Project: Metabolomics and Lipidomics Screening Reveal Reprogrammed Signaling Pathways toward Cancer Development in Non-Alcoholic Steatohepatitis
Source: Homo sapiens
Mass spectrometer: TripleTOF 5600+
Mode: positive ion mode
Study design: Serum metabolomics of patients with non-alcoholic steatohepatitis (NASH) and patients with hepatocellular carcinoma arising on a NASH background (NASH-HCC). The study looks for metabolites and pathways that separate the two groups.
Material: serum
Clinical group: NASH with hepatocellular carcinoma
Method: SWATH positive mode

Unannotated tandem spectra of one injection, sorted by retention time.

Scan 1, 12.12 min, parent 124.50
dominant [over 50%]: [118.084]
major [20 to 50%]: [58.064; 121.029]
minor [5 to 20%]: [55.054; 58.028; 59.047; 59.071; 65.038; 66.045; 72.078; 73.063; 77.036; 79.053; 80.029; 89.053; 91.053; 92.056; 93.057; 94.061; 95.053; 109.009; 114.088; 115.047; 115.069; 117.070; 119.037; 119.086; 122.094]

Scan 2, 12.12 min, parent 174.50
dominant [over 50%]: [135.042; 149.021; 162.111]
major [20 to 50%]: [55.053; 65.036; 69.069; 73.063; 89.059; 91.054; 93.066; 105.067; 121.031; 121.099; 129.068; 133.061; 135.085; 142.990; 150.024; 157.077; 158.099; 158.152; 163.041; 163.118; 165.057; 167.074; 169.100; 170.097; 171.101]

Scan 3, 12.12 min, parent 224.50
dominant [over 50%]: [180.175; 208.168]
major [20 to 50%]: [149.022; 163.147; 181.161; 205.158; 209.170]
minor [5 to 20%]: [55.054; 57.070; 67.055; 69.069; 79.054; 81.070; 83.086; 93.070; 95.086; 97.102; 107.086; 121.102; 125.096; 131.085; 135.115; 165.059; 173.134; 185.117; 198.185; 209.115; 220.182]

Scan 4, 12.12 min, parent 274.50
dominant [over 50%]: [149.023]
major [20 to 50%]: [266.172]
minor [5 to 20%]: [150.027; 213.151; 221.116; 237.149; 255.160]
trace [up to 5%]: [151.031; 177.130; 179.072; 195.139; 201.047; 205.084; 219.137; 267.177]

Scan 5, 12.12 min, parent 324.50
dominant [over 50%]: [255.112; 283.108; 315.134]
major [20 to 50%]: [227.117; 241.096; 284.112; 314.232; 316.137]
minor [5 to 20%]: [85.028; 210.091; 211.087; 212.096; 213.102; 226.074; 240.088; 242.097; 255.159; 256.114; 269.127; 297.124; 299.137; 311.128; 313.141; 317.138]
trace [up to 5%]: [198.081; 215.116; 287.141; 321.136]

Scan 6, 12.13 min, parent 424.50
dominant [over 50%]: [401.114; 412.291; 414.298]
major [20 to 50%]: [339.270; 402.149; 402.283; 405.162; 409.185; 413.290; 414.191; 415.297; 416.257; 420.215]
minor [5 to 20%]: [185.121; 207.037; 209.113; 221.085; 237.149; 337.254; 341.005; 385.307; 403.172; 404.246; 405.228; 410.261; 411.218; 415.254; 419.225]

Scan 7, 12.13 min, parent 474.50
dominant [over 50%]: [209.116; 251.126; 341.018; 429.088; 445.113]
major [20 to 50%]: [221.085; 226.179; 244.188; 269.138; 359.158; 430.294; 446.122; 447.116; 451.187; 453.203; 456.333; 457.184; 462.169; 464.286; 466.196; 466.325; 469.187]
minor [5 to 20%]: [291.115; 358.150; 430.086; 459.173; 463.262; 465.246]

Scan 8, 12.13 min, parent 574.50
dominant [over 50%]: [315.130; 337.247; 355.267; 356.292; 374.304; 412.289; 448.302; 486.263; 551.266; 553.227; 554.248; 557.370; 559.274; 563.311; 564.308; 565.263; 568.343; 569.254]
major [20 to 50%]: [357.283; 373.279; 553.311; 560.257; 561.225; 564.173; 567.241; 567.370; 572.201; 572.339]

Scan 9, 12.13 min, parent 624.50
dominant [over 50%]: [385.118; 414.301; 432.311]
major [20 to 50%]: [266.170; 355.066; 369.141; 415.302; 433.314; 450.322; 605.288; 606.304; 608.333; 610.184; 611.185; 616.368]
minor [5 to 20%]: [221.086; 337.116; 370.145; 385.310; 386.120; 399.329; 403.317; 451.325; 590.326; 607.308; 609.327; 612.183; 617.375]

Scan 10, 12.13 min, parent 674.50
dominant [over 50%]: [664.303; 665.308]
major [20 to 50%]: [385.118; 650.331; 651.338; 653.323; 660.419; 666.291; 667.340]
minor [5 to 20%]: [315.131; 317.124; 333.116; 429.093; 464.278; 488.269; 529.204; 629.234; 652.330; 654.342; 655.336; 657.230; 660.169; 661.256; 663.293; 665.243; 668.269; 669.257; 670.273]

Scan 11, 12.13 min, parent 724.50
dominant [over 50%]: [385.117]
major [20 to 50%]: [369.143; 703.208; 704.207; 710.165; 712.159; 715.297; 721.208]
minor [5 to 20%]: [337.118; 370.147; 386.123; 387.118; 499.116; 515.110; 692.152; 702.270; 705.301; 708.280; 709.286; 710.356; 711.177; 711.366; 713.180; 713.360; 716.334; 717.362; 720.432; 722.219]

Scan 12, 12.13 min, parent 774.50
dominant [over 50%]: [731.694]
major [20 to 50%]: [759.197; 764.128; 765.361]
minor [5 to 20%]: [432.303; 481.389; 633.765; 732.687; 746.626; 751.249; 753.251; 753.472; 755.375; 756.428; 757.388; 758.226; 759.367; 760.216; 761.411; 762.098; 763.204; 763.407; 766.103; 766.373; 767.398; 769.367; 770.394; 770.870]

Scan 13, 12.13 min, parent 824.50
dominant [over 50%]: [777.693; 809.387; 810.395]
major [20 to 50%]: [731.686; 805.068; 805.440; 807.220; 811.395; 817.595; 821.242]
minor [5 to 20%]: [772.127; 789.426; 801.158; 801.248; 806.266; 809.957; 810.808; 815.295; 816.535; 820.263; 822.320; 822.416]

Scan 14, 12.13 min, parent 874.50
dominant [over 50%]: [853.421; 854.436]
major [20 to 50%]: [274.095; 789.874; 849.302; 852.820; 853.231; 853.809; 855.034; 855.400; 855.482; 856.973; 857.448; 859.454; 859.587; 860.347; 860.701; 861.189; 861.450; 863.336; 863.431; 865.459; 866.317; 866.518; 866.742; 867.343; 868.307; 868.999]

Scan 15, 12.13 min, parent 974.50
dominant [over 50%]: [274.092; 953.792; 953.947; 954.086; 954.672; 956.390; 956.572; 959.511; 959.811; 959.945; 960.100; 960.240; 960.376; 965.396; 965.666; 965.810; 970.690]
major [20 to 50%]: [366.140; 951.307; 953.643; 954.227; 954.508; 960.516; 962.492; 964.565; 969.378; 969.928; 972.402]

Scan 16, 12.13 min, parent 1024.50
dominant [over 50%]: [1003.505; 1005.583; 1006.629; 1007.386; 1008.398; 1008.833; 1012.018; 1014.047; 1015.293; 1015.838; 1016.582; 1019.560; 1021.387; 1022.549]
major [20 to 50%]: [274.089; 366.139; 654.388; 972.902; 999.533; 1004.803; 1009.492; 1010.415; 1010.557; 1016.019; 1017.534; 1020.554; 1022.104]

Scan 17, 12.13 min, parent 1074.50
dominant [over 50%]: [204.089; 274.090; 292.100; 366.136; 657.238; 1051.437; 1053.447; 1053.609; 1053.836; 1056.278; 1057.510; 1059.305; 1059.480; 1060.080; 1061.559; 1062.529; 1062.784; 1063.446; 1064.216; 1064.529; 1065.559; 1065.767; 1066.501; 1067.023; 1072.082; 1072.745; 1072.919]
major [20 to 50%]: [1072.417]

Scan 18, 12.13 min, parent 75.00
dominant [over 50%]: [59.049]
minor [5 to 20%]: [53.000; 56.047; 60.080; 61.037; 69.044; 70.064]
trace [up to 5%]: [50.016; 51.022; 53.038; 58.064; 63.998; 65.040]

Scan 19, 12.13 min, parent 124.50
dominant [over 50%]: [58.065; 59.049; 118.086]
major [20 to 50%]: [59.071; 65.039]
minor [5 to 20%]: [53.039; 56.049; 66.045; 68.982; 69.069; 70.063; 72.080; 73.064; 77.038; 79.053; 84.959; 91.055; 93.054; 100.074; 107.074; 108.078; 109.011; 110.058; 114.090; 119.087; 120.078; 121.031; 122.096]

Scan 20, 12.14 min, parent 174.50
dominant [over 50%]: [133.061; 135.108; 149.025; 162.114; 167.107]
major [20 to 50%]: [55.053; 67.051; 77.039; 79.054; 80.054; 81.069; 83.084; 84.959; 91.051; 93.067; 94.070; 105.071; 114.961; 117.063; 118.063; 120.077; 132.078; 135.042; 142.072; 146.068; 160.095; 163.040; 166.084]

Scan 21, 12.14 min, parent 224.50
dominant [over 50%]: [180.173; 208.169]
major [20 to 50%]: [81.069; 83.084; 97.100; 121.100; 149.022; 163.146; 181.158; 205.157; 209.163]
minor [5 to 20%]: [55.053; 57.069; 69.068; 79.053; 91.054; 93.068; 95.084; 107.085; 124.112; 125.096; 131.082; 135.115; 144.080; 167.105; 173.129; 198.185; 209.118]

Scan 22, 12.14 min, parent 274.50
dominant [over 50%]: [149.021]
major [20 to 50%]: [266.170]
minor [5 to 20%]: [150.025; 179.070; 221.115; 237.150]
trace [up to 5%]: [121.027; 161.096; 195.136; 205.084; 219.134; 267.176]

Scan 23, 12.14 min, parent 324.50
dominant [over 50%]: [255.113; 283.107; 315.134]
major [20 to 50%]: [241.096; 284.111]
minor [5 to 20%]: [85.028; 210.090; 212.098; 213.101; 226.075; 227.116; 240.086; 242.100; 255.157; 256.116; 269.125; 287.138; 297.124; 299.138; 314.232; 316.136]
trace [up to 5%]: [211.089; 215.117; 228.121; 301.143; 302.234; 311.122; 315.235]

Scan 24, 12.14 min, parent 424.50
dominant [over 50%]: [414.300]
major [20 to 50%]: [401.116; 402.283; 412.283; 415.297; 421.216]
minor [5 to 20%]: [133.093; 149.024; 185.124; 197.138; 209.125; 237.150; 281.061; 295.097; 339.271; 369.130; 401.213; 403.302; 404.298; 407.188; 409.187; 411.203; 411.267; 413.161; 413.254; 413.348; 415.254; 418.283]

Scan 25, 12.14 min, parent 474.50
dominant [over 50%]: [209.115; 251.127; 445.116]
major [20 to 50%]: [226.179; 244.186; 269.139; 341.016; 359.156; 429.083; 446.119; 457.187]
minor [5 to 20%]: [147.063; 221.084; 252.130; 342.016; 358.156; 369.118; 430.302; 431.073; 447.111; 451.199; 453.202; 456.320; 459.171; 459.288; 462.147; 467.320; 469.335]

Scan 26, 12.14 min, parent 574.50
dominant [over 50%]: [315.134; 355.264; 356.292; 357.283; 373.274; 374.307; 412.285; 430.296; 448.303; 551.263; 554.247; 569.282]
major [20 to 50%]: [266.176; 287.135; 299.132; 316.135; 337.255; 369.138; 546.266; 550.339; 553.280; 555.227; 561.268; 561.335; 562.265; 563.293; 568.345; 572.348]

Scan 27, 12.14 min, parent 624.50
dominant [over 50%]: [414.299; 432.309]
major [20 to 50%]: [369.137; 385.115; 415.303; 433.309; 450.320; 608.332; 610.177]
minor [5 to 20%]: [266.170; 337.115; 339.262; 355.067; 356.069; 399.328; 451.321; 590.339; 603.311; 605.284; 606.297; 607.295; 609.341; 611.190; 611.378; 612.181; 612.362; 616.370; 617.373]

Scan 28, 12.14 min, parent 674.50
dominant [over 50%]: [664.306]
major [20 to 50%]: [651.328; 653.318; 665.306; 667.330]
minor [5 to 20%]: [315.096; 315.125; 385.112; 464.288; 488.268; 529.200; 629.228; 647.234; 650.330; 652.322; 653.242; 654.332; 657.234; 658.257; 660.411; 661.257; 661.398; 663.263; 666.312; 668.256; 668.340; 669.333; 671.323]

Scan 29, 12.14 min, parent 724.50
dominant [over 50%]: [369.138; 385.116; 703.192; 710.161]
major [20 to 50%]: [386.119; 702.255; 712.160; 713.167; 721.202; 722.213]
minor [5 to 20%]: [337.113; 370.140; 499.113; 515.109; 591.121; 692.150; 704.193; 704.230; 704.419; 705.213; 711.169; 711.375; 712.339; 714.163; 715.297; 717.246; 717.352; 721.332]

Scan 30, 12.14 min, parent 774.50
dominant [over 50%]: [731.682]
major [20 to 50%]: [732.692; 758.216; 760.214; 764.106; 765.354]
minor [5 to 20%]: [414.309; 633.762; 749.295; 751.122; 751.297; 751.351; 753.246; 755.318; 758.290; 759.231; 759.410; 761.420; 763.236; 764.320; 764.876; 766.121; 766.358; 767.289; 768.363; 768.431; 769.394; 771.302]

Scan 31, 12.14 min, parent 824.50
dominant [over 50%]: [731.685; 777.693; 809.383; 810.392]
major [20 to 50%]: [801.359; 804.324; 806.464; 807.375; 808.487; 811.404; 813.309; 818.343; 819.364]
minor [5 to 20%]: [414.299; 432.299; 777.590; 789.418; 804.243; 804.451; 805.335; 812.418; 817.326; 818.418; 818.817; 820.504; 821.184]

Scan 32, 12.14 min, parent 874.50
dominant [over 50%]: [853.428; 855.418; 857.451]
major [20 to 50%]: [577.525; 579.530; 840.276; 854.208; 854.433; 854.939; 856.445; 859.158; 859.443; 859.541; 860.374; 861.003; 861.558; 862.225; 862.431; 862.671; 863.445; 864.313; 864.523; 866.346; 866.509; 867.461; 870.473; 871.524; 872.422]

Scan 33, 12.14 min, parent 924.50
dominant [over 50%]: [903.363; 903.495; 906.479; 915.391; 918.505; 920.244]
major [20 to 50%]: [385.116; 901.250; 907.231; 907.523; 908.266; 908.378; 909.342; 911.548; 913.314; 916.369; 917.380; 917.513; 918.321; 918.790; 921.494; 922.480]

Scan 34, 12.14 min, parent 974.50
dominant [over 50%]: [951.382; 953.802; 953.947; 954.081; 954.227; 955.425; 959.527; 959.806; 960.094; 960.344; 961.235; 962.158; 972.488]
major [20 to 50%]: [951.087; 953.075; 954.378; 954.991; 955.582; 956.419; 957.924; 958.569; 959.949; 963.255; 965.387; 965.505; 965.662; 968.507; 971.788]

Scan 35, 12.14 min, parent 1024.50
dominant [over 50%]: [1004.079; 1007.962; 1009.509; 1016.648; 1017.357; 1017.617; 1019.492; 1020.539; 1021.590]
major [20 to 50%]: [274.091; 366.142; 1001.053; 1001.425; 1001.888; 1002.228; 1002.404; 1004.303; 1004.442; 1007.426; 1008.350; 1008.846; 1010.525; 1011.144; 1012.084; 1013.403; 1015.404; 1017.472; 1020.955]

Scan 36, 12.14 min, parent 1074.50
dominant [over 50%]: [204.085; 274.091; 366.137; 657.230; 1052.514; 1056.505; 1058.110; 1059.446; 1060.241; 1062.557; 1063.552; 1064.320; 1067.538; 1071.086]
major [20 to 50%]: [292.102; 1007.037; 1014.426; 1051.451; 1052.049; 1053.542; 1055.994; 1061.544; 1064.182; 1065.424; 1067.390; 1069.101; 1070.417; 1072.533]

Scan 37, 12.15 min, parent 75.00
dominant [over 50%]: [59.048]
major [20 to 50%]: [51.020]
minor [5 to 20%]: [53.001; 53.039; 58.031; 60.080; 69.044]
trace [up to 5%]: [50.016; 54.006; 61.024; 61.037]

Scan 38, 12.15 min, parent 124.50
dominant [over 50%]: [118.087]
major [20 to 50%]: [58.065; 59.050; 65.038]
minor [5 to 20%]: [55.054; 59.073; 67.055; 73.065; 79.056; 81.069; 91.055; 93.050; 95.047; 107.076; 108.081; 109.014; 114.091; 115.059; 119.092; 121.028; 122.097]
trace [up to 5%]: [60.073; 72.083; 84.081; 92.049; 105.067; 106.059; 122.054]

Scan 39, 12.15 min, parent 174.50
dominant [over 50%]: [73.066; 105.069; 135.045; 149.024; 162.115]
major [20 to 50%]: [55.055; 77.038; 81.069; 84.960; 88.022; 91.055; 93.067; 107.086; 117.061; 121.076; 131.080; 135.102; 149.095; 150.032; 153.075; 156.086; 161.099; 163.036; 163.121; 169.116; 170.098; 171.104; 171.154]

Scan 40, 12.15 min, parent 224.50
dominant [over 50%]: [180.174; 208.168]
major [20 to 50%]: [149.023; 163.147; 181.161; 205.159; 209.165]
minor [5 to 20%]: [55.055; 67.054; 69.069; 79.054; 81.070; 83.087; 91.055; 93.070; 95.086; 97.102; 107.085; 121.101; 124.113; 131.084; 159.064; 173.131; 177.054; 185.116; 193.120; 198.184; 209.118]

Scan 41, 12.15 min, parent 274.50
dominant [over 50%]: [149.021]
major [20 to 50%]: [266.171]
minor [5 to 20%]: [150.025; 205.083]
trace [up to 5%]: [179.073; 213.151; 219.137; 221.118; 237.147; 255.161; 267.177; 270.276; 271.284]

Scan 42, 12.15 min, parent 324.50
dominant [over 50%]: [255.112; 283.106; 315.131]
major [20 to 50%]: [227.117; 241.097; 256.114; 284.111; 314.230; 316.136]
minor [5 to 20%]: [85.027; 198.079; 210.091; 211.089; 212.096; 213.104; 215.118; 226.073; 240.091; 242.101; 255.156; 269.127; 287.137; 297.122; 299.138; 311.125; 315.234; 317.135]
trace [up to 5%]: [228.120]

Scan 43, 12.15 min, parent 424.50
dominant [over 50%]: [414.299; 415.300]
major [20 to 50%]: [149.021; 339.267; 401.111; 402.276; 407.305; 409.192; 412.281; 413.288]
minor [5 to 20%]: [112.894; 133.084; 159.111; 211.153; 243.201; 337.259; 391.275; 402.110; 403.293; 407.180; 409.285; 410.212; 413.214; 416.313; 419.241; 422.212]

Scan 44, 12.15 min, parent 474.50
dominant [over 50%]: [209.114; 226.177; 251.127; 269.135; 341.013; 445.119; 457.180]
major [20 to 50%]: [147.065; 221.080; 244.186; 295.098; 342.019; 358.150; 359.163; 369.119; 429.091; 430.289; 431.089; 446.119; 447.117; 453.202; 456.331; 459.169; 462.153]
minor [5 to 20%]: [281.053; 462.273; 464.149; 466.312]

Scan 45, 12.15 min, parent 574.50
dominant [over 50%]: [315.129; 355.261; 356.288; 412.284; 430.297; 448.304; 551.255; 551.340; 552.267; 553.288; 554.248; 554.340; 555.250; 557.366; 559.254; 561.281; 563.290; 564.272; 569.292; 572.314]
major [20 to 50%]: [357.285; 373.276; 374.300; 449.318; 467.383; 546.281; 550.362; 556.242]

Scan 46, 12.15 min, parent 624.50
dominant [over 50%]: [414.301; 432.309]
major [20 to 50%]: [415.303; 433.314; 450.320]
minor [5 to 20%]: [266.173; 289.217; 337.112; 339.269; 355.068; 369.138; 385.115; 451.324; 472.300; 590.332; 591.330; 601.269; 605.294; 606.312; 607.291; 608.333; 609.343; 610.180; 611.182; 612.179; 612.356; 616.369]
trace [up to 5%]: [321.257]

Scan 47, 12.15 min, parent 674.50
dominant [over 50%]: [664.307]
major [20 to 50%]: [665.312; 666.306; 667.329]
minor [5 to 20%]: [315.118; 369.143; 385.117; 488.273; 489.277; 650.325; 651.338; 652.336; 653.319; 660.419; 661.260; 663.275; 668.320]
trace [up to 5%]: [333.108; 529.212; 629.217; 651.216; 653.203; 654.354; 657.244; 658.387; 662.261; 669.277; 670.324]

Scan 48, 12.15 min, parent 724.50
dominant [over 50%]: [369.141; 385.115; 702.252; 703.200; 710.162]
major [20 to 50%]: [499.111; 704.216; 704.450; 705.220; 709.290; 711.171; 712.164; 721.205]
minor [5 to 20%]: [299.141; 337.114; 361.061; 386.124; 515.102; 692.146; 701.362; 705.321; 713.182; 715.304; 716.296; 717.347; 718.230; 718.385; 722.364]

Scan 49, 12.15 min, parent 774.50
dominant [over 50%]: [731.699]
major [20 to 50%]: [758.230; 759.212; 760.226; 765.368; 766.122; 767.366; 768.406]
minor [5 to 20%]: [414.300; 604.781; 633.768; 751.409; 753.385; 754.946; 755.233; 756.619; 757.345; 758.399; 759.333; 760.363; 762.221; 764.108; 766.380; 766.435; 767.108; 768.256; 769.496; 771.476]

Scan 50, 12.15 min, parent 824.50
dominant [over 50%]: [777.692; 809.383]
major [20 to 50%]: [414.303; 432.304; 731.694; 801.403; 803.305; 803.919; 806.454; 809.448; 810.329; 810.410; 811.387; 812.416; 814.118; 816.155; 816.476; 818.272; 819.339; 820.447]
minor [5 to 20%]: [802.365; 807.243; 811.485; 815.425; 816.424]

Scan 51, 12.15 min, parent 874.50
dominant [over 50%]: [853.405]
major [20 to 50%]: [853.620; 854.412; 855.073; 855.421; 855.732; 861.455; 862.481; 869.318; 871.358]
minor [5 to 20%]: [829.468; 852.350; 854.334; 855.518; 856.027; 856.134; 857.217; 858.124; 858.841; 858.963; 859.719; 861.705; 862.377; 865.145; 866.399; 866.544; 871.474; 872.109]
